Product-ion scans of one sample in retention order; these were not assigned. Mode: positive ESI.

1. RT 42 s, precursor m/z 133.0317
n	peak_mz	intensity
1	85.0832	5
2	88.0205	10
3	90.0544	14
4	102.0913	100

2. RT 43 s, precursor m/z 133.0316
n	peak_mz	intensity
1	85.0868	5
2	87.0237	7
3	87.0777	5
4	88.0208	7
5	90.0537	11
6	102.0905	100
7	119.0340	13

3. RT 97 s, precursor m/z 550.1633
n	peak_mz	intensity
1	120.0798	22
2	166.0846	11
3	176.0145	33
4	222.0218	27
5	238.0169	39
6	339.0779	27
7	367.0758	31
8	385.0845	100
9	386.0878	23
10	547.3075	9

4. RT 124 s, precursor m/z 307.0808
n	peak_mz	intensity
1	86.0949	5
2	97.0292	4
3	123.0446	8
4	135.0305	20
5	136.0623	74
6	137.0658	7
7	147.0428	7
8	152.0569	100
9	153.0417	12
10	183.0067	3

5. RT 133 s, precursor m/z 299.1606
n	peak_mz	intensity
1	120.0793	6
2	182.0798	5
3	193.0999	6
4	211.1084	100
5	212.1111	8
6	225.1245	4
7	239.1422	4
8	240.1475	39
9	255.1004	6
10	299.1594	26

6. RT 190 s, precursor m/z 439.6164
n	peak_mz	intensity
1	126.0637	7
2	136.0616	100
3	152.0569	31
4	156.0779	12
5	183.1499	5
6	216.0888	8
7	230.1119	10
8	245.1162	5
9	253.1296	8
10	327.1678	5

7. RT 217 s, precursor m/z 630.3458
n	peak_mz	intensity
1	133.0606	19
2	157.1337	37
3	171.1499	15
4	185.1289	100
5	215.1032	14
6	248.0885	33
7	284.1976	77
8	285.2009	14
9	314.1717	13
10	347.1566	21

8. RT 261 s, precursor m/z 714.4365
n	peak_mz	intensity
1	86.0955	33
2	183.1495	84
3	185.0920	35
4	211.1443	58
5	268.1663	69
6	298.1758	41
7	312.1923	52
8	472.2784	29
9	544.3329	100
10	545.3384	33

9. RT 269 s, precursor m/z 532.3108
n	peak_mz	intensity
1	86.0955	27
2	120.0797	9
3	159.0912	9
4	187.1447	100
5	188.0708	37
6	188.1473	10
7	197.1286	11
8	205.0977	38
9	215.1398	54
10	318.1815	30

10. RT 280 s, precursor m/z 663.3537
n	peak_mz	intensity
1	86.0957	26
2	188.0708	17
3	199.1803	17
4	205.0986	49
5	215.0855	89
6	233.0958	42
7	318.1815	38
8	328.1696	100
9	329.1730	21
10	346.1800	51

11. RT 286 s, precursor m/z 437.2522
n	peak_mz	intensity
1	84.0797	3
2	86.0952	3
3	110.0700	3
4	120.0815	5
5	184.0727	3
6	195.0986	3
7	270.1115	3
8	419.2447	4
9	435.2346	29
10	437.2505	100

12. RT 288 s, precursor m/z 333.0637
n	peak_mz	intensity
1	91.0535	11
2	110.0703	12
3	120.0798	8
4	136.0761	8
5	143.0856	8
6	144.0808	9
7	145.0988	11
8	157.1013	9
9	184.0720	11
10	333.0631	100

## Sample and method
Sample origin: Kyphosus hawaiiensis
Instrument: maXis
Preparation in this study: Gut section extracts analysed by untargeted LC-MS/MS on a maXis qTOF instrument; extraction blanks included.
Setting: wild-caught
Material: gut (foregut or midgut)
Treatment: wild diet
Dataset: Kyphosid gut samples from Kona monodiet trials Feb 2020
